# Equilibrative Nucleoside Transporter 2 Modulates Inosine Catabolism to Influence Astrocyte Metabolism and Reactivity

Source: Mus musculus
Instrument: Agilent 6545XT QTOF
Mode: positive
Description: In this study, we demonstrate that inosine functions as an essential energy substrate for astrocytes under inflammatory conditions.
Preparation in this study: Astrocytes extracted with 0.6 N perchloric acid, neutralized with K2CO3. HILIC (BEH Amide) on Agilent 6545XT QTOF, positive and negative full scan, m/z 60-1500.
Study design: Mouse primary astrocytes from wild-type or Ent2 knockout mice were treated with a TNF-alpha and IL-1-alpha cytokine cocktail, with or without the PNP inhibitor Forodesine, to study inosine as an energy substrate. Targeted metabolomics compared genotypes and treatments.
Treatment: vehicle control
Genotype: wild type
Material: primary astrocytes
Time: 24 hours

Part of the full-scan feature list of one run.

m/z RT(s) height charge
203.223 422 1.3e3 -
200.094 423 5.6e2 -
139.075 423 5.4e2 -
359.123 423 3.4e2 -
121.064 423 3.1e2 -
225.131 424 6.5e2 -
725.004 424 4.7e2 3
95.060 424 2.9e2 -
205.035 424 3.6e2 -
427.377 424 3.5e2 -
154.085 424 3.3e2 -
128.126 425 3.4e2 -
115.076 425 3.6e2 -
139.095 425 3.0e2 -
176.875 425 2.7e2 -
99.099 426 3.1e2 -
251.982 427 3.1e2 -
109.064 428 3.7e2 -
239.113 428 3.5e2 -
111.080 428 5.7e2 -
437.097 428 5.3e2 -
119.087 429 3.1e2 -
110.096 430 8.7e2 -
143.117 430 4.2e2 -
375.098 430 3.6e2 -
205.035 431 3.3e2 -
142.142 431 3.2e2 -
156.139 431 3.1e2 -
195.122 431 3.0e2 -
726.936 432 3.5e2 -
726.508 433 1.3e3 -
726.652 433 9.4e2 -
635.822 433 5.9e2 -
635.693 433 4.9e2 -
1016.908 433 4.6e2 -
143.154 433 3.7e2 -
846.922 433 3.3e2 3
85.066 433 3.1e2 -
142.123 433 2.8e2 -
447.344 433 2.6e2 -
726.222 434 1.1e3 -
1016.705 434 5.8e2 -
635.944 434 4.3e2 -
182.081 434 3.6e2 -
132.076 434 3.2e2 -
1016.504 434 6.2e2 -
726.794 434 5.5e2 -
847.090 434 5.3e2 3
726.078 434 5.2e2 -
427.377 434 3.6e2 -
119.088 435 3.9e2 -
111.044 435 3.2e2 -
156.139 435 3.2e2 -
121.040 436 2.6e2 -
111.080 437 6.0e2 -
109.064 437 4.8e2 -
125.071 437 4.2e2 -
103.086 438 6.6e2 -
147.169 438 4.5e2 -
195.138 438 3.2e2 -
391.284 439 3.1e2 -
142.142 439 2.8e2 -
128.125 440 3.6e2 -
251.982 441 3.4e2 -
299.207 441 7.5e2 -
137.097 441 3.6e2 -
84.045 443 3.8e2 -
107.086 444 3.8e2 -
99.099 444 2.6e2 -
216.226 446 1.3e3 -
617.949 447 1.0e3 -
706.226 447 9.6e2 -
823.594 447 9.5e2 3
706.370 447 7.6e2 -
987.911 447 5.1e2 -
618.074 447 1.0e3 -
705.940 447 8.7e2 -
988.110 447 7.2e2 -
988.312 447 6.5e2 -
618.199 447 6.1e2 -
988.512 447 4.7e2 -
706.654 447 2.9e2 -
706.082 448 9.1e2 -
617.823 448 6.8e2 2
823.427 448 6.0e2 3
100.076 448 4.0e2 -
706.511 448 5.0e2 -
105.954 448 3.3e2 -
165.054 449 3.4e2 -
119.087 450 3.9e2 -
251.982 450 3.7e2 -
172.181 450 3.6e2 -
108.080 450 3.3e2 -
183.102 450 3.2e2 -
155.108 450 2.3e2 -
143.154 451 3.6e2 -
482.270 452 1.1e3 -
157.169 452 3.3e2 -
79.054 453 4.0e2 -
375.098 453 3.1e2 -
124.085 453 2.3e2 -
201.102 454 1.3e3 -
128.070 454 5.3e2 -
132.076 454 3.4e2 -
304.898 454 3.3e2 -
180.904 454 3.0e2 -
99.100 454 2.6e2 -
109.064 454 4.5e2 -
391.284 454 2.8e2 -
114.092 454 2.6e2 -
195.138 455 3.8e2 -
142.122 455 3.2e2 -
124.076 455 3.2e2 -
1000.894 457 9.9e2 1
720.931 457 8.0e2 -
715.212 457 7.3e2 -
1005.494 457 6.7e2 -
724.503 457 5.8e2 -
1005.895 457 4.9e2 -
1013.696 457 4.4e2 -
739.645 457 3.9e2 -
730.795 457 3.7e2 -
739.501 457 2.9e2 -
721.217 457 1.3e3 -
1001.294 457 1.2e3 1
1241.375 457 1.2e3 2
715.357 457 1.0e3 1
715.501 457 1.0e3 1
1030.093 457 9.6e2 -
1001.496 457 9.3e2 1
721.361 457 8.4e2 -
715.645 457 8.1e2 -
621.946 457 8.0e2 -
831.418 457 7.5e2 1
1029.895 457 7.3e2 -
1001.698 457 7.2e2 1
716.074 457 7.1e2 -
724.790 457 7.0e2 -
712.788 457 7.0e2 -
1030.293 457 6.9e2 -
724.933 457 6.8e2 -
721.503 457 6.6e2 -
840.917 457 6.4e2 3
834.413 457 6.4e2 2
715.790 457 6.4e2 -
736.214 457 6.3e2 -
1029.694 457 6.1e2 1
736.357 457 5.9e2 -
735.784 457 5.6e2 -
1014.098 457 5.4e2 -
713.791 457 5.4e2 -
1241.126 457 5.2e2 -
834.245 457 5.1e2 3
1013.895 457 5.0e2 -
724.360 457 4.8e2 -
1014.499 457 4.6e2 -
626.817 457 4.6e2 -
624.568 457 4.1e2 -
1009.101 457 3.8e2 -
1030.493 457 3.5e2 -
1009.498 457 3.4e2 -
721.074 458 1.3e3 -
1001.095 458 1.2e3 1
623.942 458 1.1e3 2
1242.128 458 1.0e3 -
841.086 458 8.8e2 3
713.648 458 7.9e2 -
858.246 458 7.7e2 3
716.217 458 7.4e2 -
736.072 458 7.1e2 -
1005.696 458 6.8e2 -
724.647 458 6.6e2 -
623.817 458 6.1e2 -
858.078 458 5.3e2 3
844.916 458 5.2e2 3
1013.296 458 5.0e2 -
838.082 458 4.9e2 -
834.750 458 4.5e2 3
1005.292 458 4.4e2 -
1013.497 458 4.3e2 -
721.645 458 4.2e2 -
724.216 458 3.8e2 -
205.035 458 3.8e2 -
115.076 458 3.7e2 -
626.939 458 3.7e2 -
427.376 458 2.9e2 -
337.142 458 2.7e2 -
735.929 458 9.7e2 -
844.749 458 4.3e2 3
1014.701 458 3.9e2 -
137.097 458 3.6e2 -
725.078 458 3.5e2 -
235.061 458 3.4e2 -
718.355 458 2.7e2 -
85.910 459 9.3e2 -
223.045 460 3.3e2 -
952.410 460 3.3e2 -
107.086 460 3.1e2 -
183.102 460 3.4e2 -
182.081 461 4.3e2 -
